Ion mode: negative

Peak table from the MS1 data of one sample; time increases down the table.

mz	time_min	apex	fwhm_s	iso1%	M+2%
599.387	16.90	1.2e1	4	-	-
263.162	16.90	2.4e1	5	-	-
452.307	16.90	2.1e1	6	-	-
495.319	16.90	2.0e1	8	-	-
714.181	16.91	1.6e1	6	-	-
1002.228	16.91	8.5e0	6	-	-
710.564	16.91	8.1e0	4	-	-
178.842	16.92	9.1e0	4	-	-
407.266	16.93	1.7e1	9	-	-
137.891	16.93	1.2e1	4	-	-
927.214	16.93	5.1e0	4	-	-
293.180	16.94	1.8e1	3	-	-
639.457	16.94	1.5e1	5	-	-
197.858	16.94	8.8e0	4	-	-
299.247	16.94	8.1e0	4	-	-
805.609	16.95	2.0e1	5	-	-
198.864	16.95	1.0e1	4	-	-
483.356	16.96	6.1e0	5	-	-
279.158	16.99	5.1e0	5	-	-
232.825	16.99	4.1e0	4	-	-
218.819	17.00	3.7e1	4	-	-
695.520	17.00	2.4e1	4	-	-
707.477	17.01	1.2e1	5	-	-
691.521	17.01	2.2e1	7	-	-
236.813	17.01	2.0e1	3	-	-
789.217	17.01	1.7e1	5	-	-
102.933	17.01	1.3e1	5	-	-
198.857	17.01	1.3e1	4	-	-
160.920	17.01	7.3e0	7	-	-
683.504	17.02	3.6e1	4	-	-
1001.239	17.02	2.4e1	4	-	-
162.837	17.02	1.7e1	4	-	-
569.414	17.02	1.5e1	4	-	-
120.896	17.02	1.5e1	3	-	-
925.210	17.03	3.3e1	14	-	-
713.162	17.03	3.1e1	10	-	-
132.865	17.03	2.9e1	6	-	-
197.805	17.03	2.7e1	5	-	-
114.934	17.03	1.4e1	6	-	-
670.497	17.03	9.9e0	4	-	-
425.093	17.04	1.4e1	4	-	-
807.633	17.04	1.4e1	6	-	-
118.898	17.05	3.2e1	15	-	-
585.361	17.05	2.9e1	5	-	-
195.813	17.05	1.7e1	7	-	-
684.493	17.05	1.6e1	4	-	-
453.407	17.05	1.6e1	4	-	-
715.151	17.05	1.2e1	4	-	-
162.834	17.06	1.7e1	5	-	-
612.410	17.06	9.1e0	4	-	-
184.858	17.06	2.6e1	14	-	-
695.528	17.06	2.6e1	4	-	-
541.404	17.06	2.1e1	6	-	-
132.899	17.07	3.5e1	5	-	-
485.276	17.07	3.3e1	6	-	-
184.863	17.07	3.0e1	14	-	-
569.406	17.07	1.4e1	5	-	-
125.926	17.07	1.4e1	13	-	-
119.898	17.08	5.1e0	5	-	-
698.506	17.09	3.5e1	4	-	-
700.485	17.09	3.2e1	5	-	-
723.545	17.09	1.2e1	6	-	-
805.215	17.09	1.1e1	5	-	-
627.417	17.10	1.1e1	6	-	-
681.504	17.11	2.9e1	8	-	-
263.157	17.11	2.7e1	12	-	-
714.169	17.11	1.8e1	4	-	-
677.419	17.11	8.1e0	4	-	-
637.122	17.12	1.4e1	7	-	-
507.359	17.12	9.1e0	4	-	-
789.526	17.12	8.1e0	5	-	-
339.190	17.12	2.0e1	6	-	-
653.486	17.13	2.6e1	8	-	-
202.858	17.13	1.8e1	6	-	-
671.488	17.13	1.8e1	4	-	-
102.936	17.13	1.5e1	4	-	-
789.173	17.13	1.0e1	4	-	-
723.519	17.13	1.0e1	5	-	-
162.840	17.13	8.1e0	6	-	-
573.154	17.13	7.1e0	4	-	-
222.838	17.14	2.1e1	6	-	-
120.898	17.14	1.8e1	6	-	-
764.563	17.14	1.1e1	5	-	-
483.341	17.15	3.2e1	3	-	-
769.460	17.16	4.1e0	3	-	-
325.181	17.17	3.0e1	14	-	-
473.256	17.17	1.3e1	4	-	-
915.646	17.17	1.2e1	6	-	-
337.192	17.17	9.1e0	4	-	-
160.841	17.17	8.1e0	6	-	-
765.578	17.17	8.1e0	4	-	-
779.584	17.18	8.1e0	5	-	-
1120.798	17.19	8.1e0	4	-	-
692.521	17.20	1.9e1	5	-	-
293.177	17.20	1.8e1	10	-	-
406.266	17.21	4.1e1	16	-	-
709.537	17.21	2.2e1	3	-	-
312.825	17.21	8.2e0	6	-	-
160.918	17.21	7.2e0	3	-	-
653.474	17.22	1.8e1	4	-	-
